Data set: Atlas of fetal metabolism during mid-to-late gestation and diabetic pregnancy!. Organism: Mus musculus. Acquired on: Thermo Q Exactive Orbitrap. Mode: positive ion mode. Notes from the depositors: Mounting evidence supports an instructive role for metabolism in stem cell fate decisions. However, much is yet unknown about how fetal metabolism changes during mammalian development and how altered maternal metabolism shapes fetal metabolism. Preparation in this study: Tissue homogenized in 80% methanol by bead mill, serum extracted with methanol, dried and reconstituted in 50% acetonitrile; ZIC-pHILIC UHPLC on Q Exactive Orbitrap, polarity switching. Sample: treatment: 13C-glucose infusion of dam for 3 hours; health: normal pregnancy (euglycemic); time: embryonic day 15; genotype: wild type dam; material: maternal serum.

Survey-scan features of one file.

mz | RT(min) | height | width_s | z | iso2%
268.2261 | 1.69 | 4.8e5 | 14 | - | -
319.2734 | 1.69 | 4.5e5 | 16 | - | -
333.3098 | 1.69 | 4.1e5 | 19 | - | -
561.1804 | 1.69 | 4.1e5 | 30 | 2 | -
212.2001 | 1.69 | 4.0e5 | 33 | - | -
345.2735 | 1.69 | 4.0e5 | 14 | - | -
336.3249 | 1.69 | 3.3e5 | 27 | - | -
561.8903 | 1.69 | 3.3e5 | 17 | - | -
279.2311 | 1.69 | 3.3e5 | 22 | - | -
332.2783 | 1.74 | 4.7e5 | 11 | - | -
426.3562 | 1.74 | 4.3e5 | 11 | - | -
285.2050 | 1.74 | 3.9e5 | 14 | - | -
304.2470 | 1.74 | 2.5e5 | 33 | - | -
283.4100 | 1.78 | 4.8e5 | 36 | - | -
263.2109 | 1.78 | 4.7e5 | 14 | - | -
172.1690 | 1.78 | 4.3e5 | 17 | - | -
502.2911 | 1.78 | 4.3e5 | 27 | - | -
274.2156 | 1.78 | 3.9e5 | 27 | - | -
289.1995 | 1.78 | 3.8e5 | 14 | - | -
329.2786 | 1.78 | 3.6e5 | 19 | - | -
404.4232 | 1.78 | 3.4e5 | 17 | - | -
260.1847 | 1.78 | 3.1e5 | 19 | - | -
181.1217 | 1.78 | 2.9e5 | 22 | - | -
125.0958 | 1.78 | 2.8e5 | 27 | - | -
240.1587 | 1.83 | 4.8e5 | 17 | - | -
334.4774 | 1.83 | 4.5e5 | 17 | - | -
262.1641 | 1.83 | 4.4e5 | 22 | - | -
518.3217 | 1.83 | 4.2e5 | 19 | - | -
123.0802 | 1.83 | 3.9e5 | 17 | - | -
169.1218 | 1.83 | 3.6e5 | 14 | - | -
115.0752 | 1.83 | 3.4e5 | 22 | - | -
264.2081 | 1.83 | 3.4e5 | 11 | - | -
215.1270 | 1.83 | 3.3e5 | 22 | - | -
204.1222 | 1.83 | 3.0e5 | 59 | - | -
169.0854 | 1.83 | 2.3e5 | 25 | - | -
250.2002 | 1.87 | 4.7e5 | 14 | - | -
226.1794 | 1.87 | 4.3e5 | 19 | - | -
257.2216 | 1.87 | 4.1e5 | 14 | - | -
141.0905 | 1.87 | 3.5e5 | 17 | - | -
263.1723 | 1.87 | 3.0e5 | 14 | - | -
290.1879 | 1.87 | 2.5e5 | 19 | - | -
214.1430 | 1.87 | 2.5e5 | 22 | - | -
244.1534 | 1.87 | 2.3e5 | 41 | - | -
136.1044 | 1.92 | 4.0e5 | 14 | - | -
179.0630 | 1.92 | 3.8e5 | 17 | - | -
274.1637 | 1.92 | 3.6e5 | 22 | - | -
450.1739 | 1.92 | 3.5e5 | 17 | - | -
239.1746 | 1.97 | 4.2e5 | 8 | - | -
441.3304 | 1.97 | 2.9e5 | 11 | - | -
185.1164 | 1.97 | 2.1e5 | 23 | - | -
348.2239 | 2.01 | 3.9e5 | 40 | - | -
216.1588 | 2.01 | 3.8e5 | 41 | - | -
304.2220 | 2.01 | 2.9e5 | 26 | - | -
121.1009 | 2.01 | 2.8e5 | 39 | - | -
213.1123 | 2.06 | 4.5e5 | 20 | - | -
282.3433 | 2.06 | 2.4e5 | 20 | - | -
395.3618 | 2.11 | 4.8e5 | 14 | - | -
201.1260 | 2.11 | 4.0e5 | 18 | - | -
134.1172 | 2.11 | 1.3e5 | 33 | - | -
327.3358 | 2.15 | 4.7e5 | 74 | - | -
302.2444 | 2.15 | 3.4e5 | 29 | - | -
282.3084 | 2.15 | 3.0e5 | 14 | - | -
128.1067 | 2.15 | 2.8e5 | 51 | - | -
129.0907 | 2.15 | 2.2e5 | 21 | - | -
294.8599 | 2.15 | 2.0e5 | 12 | - | -
202.1065 | 2.15 | 1.2e5 | 45 | - | -
311.3043 | 2.15 | 1.2e5 | 33 | - | -
197.0929 | 2.20 | 3.8e5 | 36 | - | -
460.2805 | 2.20 | 2.7e5 | 15 | - | -
217.1540 | 2.20 | 2.2e5 | 39 | - | -
138.0909 | 2.20 | 1.5e5 | 21 | - | -
252.1051 | 2.20 | 1.3e5 | 49 | - | -
127.1115 | 2.20 | 9.7e4 | 27 | - | -
125.0708 | 2.20 | 9.6e4 | 136 | - | -
385.3410 | 2.25 | 3.3e5 | 73 | - | -
342.3101 | 2.25 | 2.5e5 | 42 | - | -
313.3200 | 2.25 | 2.3e5 | 45 | - | -
383.3252 | 2.25 | 1.8e5 | 39 | - | -
183.1123 | 2.25 | 1.7e5 | 33 | - | -
146.0596 | 2.25 | 1.3e5 | 24 | - | -
198.0209 | 2.25 | 1.3e5 | 21 | - | -
226.0829 | 2.25 | 1.2e5 | 24 | - | -
149.1168 | 2.25 | 9.9e4 | 30 | - | -
223.1535 | 2.25 | 9.5e4 | 24 | - | -
100.0759 | 2.30 | 3.1e5 | 36 | - | -
189.1309 | 2.30 | 2.0e5 | 52 | - | -
298.0958 | 2.30 | 1.1e5 | 36 | - | -
156.1015 | 2.35 | 3.5e5 | 58 | - | -
332.3299 | 2.35 | 2.2e5 | 36 | - | -
195.0643 | 2.35 | 1.6e5 | 33 | - | -
203.1658 | 2.35 | 1.6e5 | 18 | - | -
162.0578 | 2.35 | 1.5e5 | 51 | - | -
282.2480 | 2.35 | 9.9e4 | 15 | - | -
118.0650 | 2.35 | 9.4e4 | 30 | - | -
218.1744 | 2.40 | 3.7e5 | 36 | - | -
190.0493 | 2.40 | 3.2e5 | 46 | - | -
132.1016 | 2.40 | 3.1e5 | 36 | - | -
246.1691 | 2.40 | 2.0e5 | 55 | - | -
144.1015 | 2.40 | 1.8e5 | 42 | - | -
202.0524 | 2.40 | 1.4e5 | 39 | - | -
828.5480 | 2.40 | 7.7e4 | 49 | - | -
169.0966 | 2.40 | 7.2e4 | 37 | - | -
181.0607 | 2.40 | 6.2e4 | 37 | - | -
86.0604 | 2.45 | 2.2e5 | 34 | - | -
201.1017 | 2.45 | 6.1e4 | 37 | - | -
230.1390 | 2.51 | 1.4e5 | 168 | - | -
436.1587 | 2.51 | 9.3e4 | 52 | - | -
804.5498 | 2.51 | 7.4e4 | 40 | - | -
202.1490 | 2.51 | 6.6e4 | 34 | - | -
404.3258 | 2.56 | 3.8e5 | 18 | 1 | -
192.0853 | 2.56 | 3.7e5 | 12 | - | -
150.0580 | 2.56 | 3.7e5 | 31 | - | -
609.3429 | 2.56 | 3.3e5 | 21 | 1 | -
159.1124 | 2.56 | 1.9e5 | 31 | - | -
123.0401 | 2.56 | 1.9e5 | 21 | - | -
123.0590 | 2.56 | 1.5e5 | 15 | - | -
282.1474 | 2.56 | 1.3e5 | 15 | - | -
175.0475 | 2.56 | 1.1e5 | 28 | - | -
105.0335 | 2.56 | 8.1e4 | 40 | - | -
410.0961 | 2.56 | 7.4e4 | 40 | - | -
260.1846 | 2.56 | 7.2e4 | 40 | - | -
107.0704 | 2.56 | 6.8e4 | 25 | - | -
333.3335 | 2.56 | 6.1e4 | 15 | - | -
150.0381 | 2.56 | 6.0e4 | 40 | - | -
155.0696 | 2.56 | 5.6e4 | 40 | - | -
304.2987 | 2.61 | 4.0e5 | 37 | 1 | -
154.0494 | 2.61 | 3.5e5 | 31 | - | -
136.0390 | 2.61 | 2.4e5 | 25 | - | -
124.0522 | 2.61 | 1.3e5 | 21 | - | -
124.0967 | 2.61 | 1.2e5 | 25 | - | -
210.1094 | 2.61 | 8.6e4 | 40 | - | -
149.0457 | 2.61 | 6.8e4 | 40 | - | -
202.2111 | 2.61 | 6.4e4 | 21 | - | -
148.0600 | 2.61 | 6.2e4 | 28 | - | -
202.2563 | 2.61 | 5.6e4 | 12 | - | -
130.0860 | 2.66 | 2.1e5 | 37 | - | -
123.0696 | 2.66 | 1.7e5 | 25 | - | -
434.3360 | 2.66 | 1.3e5 | 31 | - | -
123.0197 | 2.66 | 1.1e5 | 28 | - | -
153.0857 | 2.66 | 1.0e5 | 28 | - | -
153.1159 | 2.66 | 8.2e4 | 18 | - | -
153.0706 | 2.66 | 7.5e4 | 28 | - | -
199.1072 | 2.66 | 5.8e4 | 40 | - | -
275.1049 | 2.66 | 5.1e4 | 18 | - | -
176.1275 | 2.71 | 1.5e5 | 66 | - | -
177.0655 | 2.71 | 6.9e4 | 34 | - | -
250.0927 | 2.76 | 4.8e5 | 31 | 1 | -
158.0808 | 2.76 | 3.9e5 | 80 | - | -
262.0232 | 2.76 | 2.2e5 | 43 | - | -
148.0964 | 2.76 | 2.1e5 | 34 | - | -
178.0528 | 2.76 | 1.5e5 | 62 | - | -
147.0760 | 2.76 | 1.2e5 | 28 | - | -
176.0371 | 2.76 | 1.1e5 | 78 | - | -
123.0179 | 2.76 | 1.0e5 | 18 | - | -
153.0718 | 2.76 | 7.8e4 | 22 | - | -
217.1063 | 2.76 | 5.9e4 | 100 | - | -
220.1360 | 2.76 | 5.4e4 | 43 | - | -
510.2811 | 2.76 | 4.4e4 | 25 | - | -
189.1231 | 2.76 | 4.2e4 | 47 | - | -
159.0912 | 2.76 | 4.1e4 | 16 | - | -
309.3252 | 2.81 | 4.1e5 | 46 | 1 | -
380.0856 | 2.81 | 3.9e5 | 52 | - | -
188.0914 | 2.81 | 2.7e5 | 58 | - | -
190.0859 | 2.81 | 2.6e5 | 40 | - | -
231.1332 | 2.81 | 1.8e5 | 59 | - | -
206.0844 | 2.81 | 1.4e5 | 28 | - | -
167.0732 | 2.81 | 8.1e4 | 28 | - | -
211.1434 | 2.81 | 6.5e4 | 50 | - | -
244.9968 | 2.81 | 5.9e4 | 34 | - | -
232.1173 | 2.81 | 4.1e4 | 43 | - | -
254.1590 | 2.86 | 3.5e5 | 37 | - | -
271.0738 | 2.86 | 2.5e5 | 37 | - | -
144.0652 | 2.86 | 2.0e5 | 56 | - | -
139.0498 | 2.86 | 1.9e5 | 68 | - | -
130.0649 | 2.86 | 1.6e5 | 50 | - | -
116.0706 | 2.86 | 1.4e5 | 74 | - | -
297.1434 | 2.86 | 8.1e4 | 65 | - | -
212.0122 | 2.86 | 5.6e4 | 34 | - | -
209.1013 | 2.86 | 5.5e4 | 28 | - | -
149.1362 | 2.86 | 4.9e4 | 28 | - | -
336.1545 | 2.86 | 4.7e4 | 41 | - | -
160.1076 | 2.86 | 4.7e4 | 28 | - | -
160.0423 | 2.86 | 4.2e4 | 34 | - | -
195.0760 | 2.86 | 3.9e4 | 28 | - | -
250.1178 | 2.86 | 3.6e4 | 38 | - | -
252.1432 | 2.86 | 3.5e4 | 94 | - | -
157.0968 | 2.86 | 3.2e4 | 44 | - | -
590.3584 | 2.91 | 4.4e5 | 64 | 1 | -
282.1522 | 2.91 | 1.4e5 | 28 | - | -
282.3994 | 2.91 | 6.4e4 | 19 | - | -
295.3099 | 2.91 | 3.7e4 | 28 | - | -
829.5517 | 2.91 | 3.3e4 | 22 | - | -
833.5854 | 2.91 | 3.3e4 | 16 | - | -
190.1068 | 2.97 | 3.8e5 | 146 | - | -
142.0859 | 2.97 | 1.9e5 | 55 | - | -
134.0809 | 2.97 | 1.2e5 | 47 | - | -
109.0319 | 2.97 | 1.1e5 | 28 | - | -
764.5200 | 2.97 | 4.4e4 | 19 | - | -
255.0734 | 2.97 | 3.7e4 | 31 | - | -
314.3235 | 2.97 | 3.6e4 | 12 | - | -
137.0455 | 2.97 | 3.3e4 | 47 | - | -
208.0633 | 2.97 | 3.3e4 | 91 | - | -
286.1023 | 3.02 | 2.3e5 | 38 | - | -
168.1015 | 3.02 | 2.2e5 | 34 | - | -
282.3253 | 3.02 | 1.5e5 | 28 | - | -
221.0147 | 3.02 | 8.9e4 | 47 | - | -
85.0652 | 3.02 | 6.3e4 | 35 | - | -
118.1225 | 3.02 | 5.7e4 | 25 | - | -
293.1902 | 3.02 | 5.3e4 | 16 | - | -
282.2526 | 3.02 | 4.8e4 | 19 | - | -
276.1797 | 3.02 | 4.2e4 | 84 | - | -
785.5841 | 3.02 | 4.1e4 | 19 | - | -
102.0914 | 3.02 | 3.8e4 | 126 | - | -
205.0854 | 3.02 | 3.4e4 | 81 | - | -
179.0632 | 3.02 | 3.1e4 | 228 | - | -
308.2210 | 3.02 | 3.1e4 | 18 | - | -
468.1898 | 3.02 | 2.9e4 | 12 | - | -
219.0177 | 3.07 | 2.5e5 | 47 | - | -
151.0611 | 3.07 | 1.8e5 | 44 | - | -
168.0652 | 3.07 | 1.4e5 | 28 | - | -
212.1022 | 3.07 | 1.1e5 | 28 | - | -
170.0807 | 3.07 | 6.8e4 | 50 | - | -
245.1488 | 3.07 | 6.7e4 | 105 | - | -
192.0866 | 3.07 | 6.5e4 | 22 | - | -
236.0442 | 3.07 | 5.9e4 | 40 | - | -
240.1013 | 3.07 | 5.4e4 | 28 | - | -
113.0710 | 3.07 | 5.0e4 | 28 | - | -
283.2297 | 3.07 | 3.7e4 | 12 | - | -
236.0723 | 3.07 | 3.3e4 | 34 | - | -
161.0997 | 3.07 | 3.3e4 | 59 | - | -
189.1129 | 3.07 | 2.4e4 | 87 | - | -
192.0651 | 3.12 | 4.2e5 | 44 | 1 | -
283.1027 | 3.12 | 2.0e5 | 34 | - | -
154.0610 | 3.12 | 9.4e4 | 56 | - | -
214.0468 | 3.12 | 8.8e4 | 34 | - | -
136.0753 | 3.12 | 3.7e4 | 40 | - | -
327.0069 | 3.12 | 3.6e4 | 110 | - | -
267.1218 | 3.12 | 3.4e4 | 15 | - | -
526.3755 | 3.12 | 2.3e4 | 12 | - | -
169.0603 | 3.17 | 2.7e5 | 47 | - | -
329.0038 | 3.17 | 3.1e4 | 87 | - | -
185.0917 | 3.17 | 2.8e4 | 62 | - | -
172.1691 | 3.17 | 2.6e4 | 13 | - | -
188.0701 | 3.22 | 1.1e5 | 44 | - | -
228.0622 | 3.22 | 9.7e4 | 22 | - | -
212.1029 | 3.22 | 8.3e4 | 91 | - | -
160.0752 | 3.22 | 6.6e4 | 31 | - | -
128.0704 | 3.22 | 6.5e4 | 62 | - | -
212.1303 | 3.22 | 6.0e4 | 22 | - | -
122.0809 | 3.22 | 3.9e4 | 116 | - | -
246.0730 | 3.22 | 3.0e4 | 13 | - | -
203.0909 | 3.22 | 2.3e4 | 31 | - | -
223.1070 | 3.28 | 4.0e5 | 37 | 1 | -
309.1433 | 3.28 | 1.1e5 | 34 | - | -
242.0990 | 3.28 | 8.9e4 | 34 | - | -
240.9994 | 3.28 | 6.1e4 | 40 | - | -
244.0363 | 3.28 | 4.8e4 | 19 | - | -
102.0551 | 3.28 | 4.4e4 | 49 | - | -
251.1381 | 3.28 | 3.1e4 | 28 | - | -
151.1114 | 3.28 | 2.8e4 | 84 | - | -
140.0702 | 3.28 | 2.7e4 | 19 | - | -
327.1540 | 3.28 | 2.1e4 | 34 | - | -
217.1176 | 3.33 | 3.0e5 | 53 | 1 | -
203.1019 | 3.33 | 3.4e4 | 59 | - | -
113.0345 | 3.33 | 2.9e4 | 37 | - | -
178.1070 | 3.33 | 2.5e4 | 22 | - | -
180.1013 | 3.33 | 2.3e4 | 56 | - | -
111.0553 | 3.33 | 2.1e4 | 44 | - | -
167.1062 | 3.33 | 1.9e4 | 22 | - | -
224.0910 | 3.39 | 3.2e5 | 47 | 1 | -
176.0912 | 3.39 | 9.6e4 | 106 | - | -
400.2426 | 3.39 | 8.3e4 | 134 | - | -
237.1224 | 3.39 | 4.6e4 | 34 | - | -
268.1033 | 3.39 | 4.0e4 | 31 | - | -
182.0809 | 3.39 | 3.1e4 | 37 | - | -
165.1131 | 3.39 | 2.9e4 | 88 | - | -
150.0917 | 3.39 | 2.5e4 | 22 | - | -
212.1768 | 3.43 | 6.4e4 | 78 | - | -
226.1276 | 3.43 | 4.8e4 | 65 | - | -
229.1173 | 3.43 | 4.4e4 | 75 | - | -
234.1501 | 3.43 | 3.8e4 | 41 | - | -
231.0833 | 3.43 | 2.9e4 | 22 | - | -
254.1015 | 3.43 | 2.7e4 | 34 | - | -
215.1745 | 3.43 | 2.4e4 | 19 | - | -
339.0997 | 3.43 | 2.1e4 | 12 | - | -
248.0691 | 3.49 | 1.5e5 | 19 | - | -
257.1122 | 3.49 | 1.2e5 | 37 | - | -
257.9797 | 3.49 | 1.0e5 | 22 | - | -
261.0279 | 3.49 | 1.0e5 | 37 | - | -
156.0415 | 3.49 | 6.7e4 | 19 | - | -
620.3145 | 3.49 | 4.1e4 | 22 | - | -
253.0244 | 3.49 | 3.4e4 | 15 | - | -
197.0680 | 3.49 | 3.4e4 | 15 | - | -
217.0813 | 3.49 | 3.4e4 | 82 | - | -
431.0956 | 3.49 | 2.5e4 | 44 | - | -
273.9536 | 3.49 | 2.5e4 | 12 | - | -
88.0218 | 3.49 | 2.2e4 | 25 | - | -
239.1381 | 3.54 | 4.4e5 | 128 | 1 | -
158.1171 | 3.54 | 4.4e5 | 9 | - | -
258.1075 | 3.54 | 2.2e5 | 37 | 1 | -
210.0506 | 3.54 | 1.6e5 | 12 | - | -
151.0862 | 3.54 | 1.3e5 | 19 | - | -
124.0392 | 3.54 | 1.1e5 | 37 | - | -
256.1646 | 3.54 | 1.1e5 | 115 | - | -
276.1948 | 3.54 | 7.1e4 | 125 | - | -
211.1304 | 3.54 | 7.1e4 | 19 | - | -
144.9818 | 3.54 | 6.5e4 | 109 | - | -
231.0427 | 3.54 | 6.0e4 | 19 | - | -
253.2629 | 3.54 | 5.2e4 | 47 | - | -
340.1013 | 3.54 | 4.4e4 | 37 | - | -
251.0764 | 3.54 | 4.0e4 | 25 | - | -
236.1121 | 3.54 | 2.5e4 | 53 | - | -
242.1128 | 3.59 | 1.0e5 | 47 | - | -
267.0965 | 3.59 | 5.6e4 | 28 | - | -
240.0707 | 3.59 | 4.5e4 | 22 | - | -
245.0260 | 3.59 | 3.5e4 | 22 | - | -
227.1018 | 3.59 | 3.4e4 | 97 | - | -
342.2010 | 3.59 | 3.4e4 | 78 | - | -
228.2676 | 3.59 | 3.1e4 | 47 | - | -
197.1280 | 3.59 | 2.9e4 | 37 | - | -
226.1068 | 3.59 | 2.2e4 | 13 | - | -
208.0965 | 3.59 | 2.2e4 | 19 | - | -
262.1923 | 3.59 | 1.8e4 | 34 | - | -
256.1476 | 3.64 | 4.0e5 | 34 | - | -
210.0986 | 3.64 | 2.1e5 | 28 | - | -
210.0524 | 3.64 | 2.0e5 | 44 | - | -
210.2152 | 3.64 | 1.7e5 | 28 | - | -
200.1639 | 3.64 | 1.1e5 | 34 | - | -
213.0516 | 3.64 | 9.6e4 | 31 | - | -
162.0545 | 3.64 | 8.0e4 | 25 | - | -
210.1621 | 3.64 | 8.0e4 | 44 | - | -
90.0552 | 3.64 | 6.9e4 | 47 | - | -
139.0419 | 3.64 | 6.3e4 | 28 | - | -
215.1018 | 3.64 | 5.9e4 | 82 | - | -
126.0660 | 3.64 | 5.8e4 | 37 | - | -
210.0931 | 3.64 | 5.8e4 | 25 | - | -
271.0917 | 3.64 | 5.7e4 | 34 | - | -
235.1327 | 3.64 | 4.5e4 | 34 | - | -
210.1141 | 3.64 | 3.5e4 | 22 | - | -
315.0786 | 3.64 | 2.8e4 | 50 | - | -
143.0699 | 3.64 | 2.6e4 | 44 | - | -
237.1323 | 3.64 | 2.3e4 | 18 | - | -
210.1019 | 3.70 | 2.4e5 | 34 | - | -
210.1225 | 3.70 | 2.1e5 | 31 | - | -
171.0758 | 3.70 | 2.1e5 | 47 | 1 | -
210.1684 | 3.70 | 1.8e5 | 28 | 1 | -
114.0337 | 3.70 | 1.1e5 | 12 | - | -
210.1745 | 3.70 | 6.7e4 | 19 | - | -
182.1019 | 3.70 | 5.3e4 | 41 | - | -
288.1098 | 3.70 | 4.8e4 | 31 | - | -
255.1436 | 3.70 | 4.4e4 | 56 | - | -
253.1374 | 3.70 | 3.7e4 | 38 | - | -
165.0753 | 3.70 | 3.2e4 | 34 | - | -
74.0600 | 3.70 | 2.9e4 | 44 | - | -
360.1277 | 3.70 | 2.7e4 | 37 | - | -
182.0477 | 3.70 | 2.6e4 | 25 | - | -
135.0752 | 3.70 | 2.2e4 | 16 | - | -
159.0760 | 3.70 | 2.1e4 | 22 | - | -
227.2111 | 3.70 | 1.8e4 | 37 | - | -
176.0701 | 3.74 | 4.3e5 | 28 | 1 | -
146.0807 | 3.74 | 2.0e5 | 56 | - | -
328.1376 | 3.74 | 1.4e5 | 50 | 1 | 13
314.1059 | 3.74 | 1.2e5 | 28 | - | -
334.1577 | 3.74 | 1.0e5 | 50 | - | -
186.0755 | 3.74 | 8.5e4 | 41 | - | -
192.1225 | 3.74 | 7.2e4 | 44 | - | -
191.0769 | 3.74 | 6.6e4 | 35 | - | -
136.0614 | 3.74 | 6.4e4 | 34 | - | -
158.1367 | 3.74 | 4.7e4 | 31 | - | -
241.0418 | 3.74 | 4.6e4 | 53 | - | -
371.1577 | 3.74 | 4.4e4 | 22 | - | -
313.1097 | 3.74 | 3.2e4 | 25 | - | -
384.1776 | 3.74 | 2.5e4 | 44 | - | -
151.0419 | 3.74 | 2.4e4 | 37 | - | -
126.0217 | 3.74 | 2.4e4 | 15 | - | -
210.1657 | 3.80 | 2.4e5 | 41 | - | -
210.1247 | 3.80 | 2.4e5 | 44 | - | -
236.1291 | 3.80 | 2.1e5 | 34 | - | -
146.1171 | 3.80 | 1.6e5 | 41 | - | -
168.0319 | 3.80 | 1.5e5 | 35 | - | -
114.0711 | 3.80 | 1.5e5 | 22 | - | -
114.0994 | 3.80 | 1.4e5 | 25 | - | -
259.0525 | 3.80 | 1.3e5 | 47 | - | -
600.3538 | 3.80 | 7.3e4 | 25 | 1 | -
114.0487 | 3.80 | 6.8e4 | 12 | - | -
293.2574 | 3.80 | 5.9e4 | 38 | - | -
114.0596 | 3.80 | 5.4e4 | 37 | - | -
114.0726 | 3.80 | 4.9e4 | 31 | - | -
190.0138 | 3.80 | 4.7e4 | 37 | - | -
106.0863 | 3.80 | 4.4e4 | 44 | - | -
156.0650 | 3.80 | 3.3e4 | 66 | - | -
183.0412 | 3.80 | 3.2e4 | 38 | - | -
189.0862 | 3.80 | 2.7e4 | 12 | - | -
74.0969 | 3.80 | 1.9e4 | 53 | - | -
114.0338 | 3.85 | 3.4e5 | 25 | - | -
300.1194 | 3.85 | 2.4e5 | 56 | 1 | -
114.0702 | 3.85 | 1.8e5 | 28 | - | -
114.0805 | 3.85 | 1.7e5 | 19 | - | -
241.1538 | 3.85 | 1.7e5 | 122 | - | -
114.0691 | 3.85 | 1.6e5 | 25 | - | -
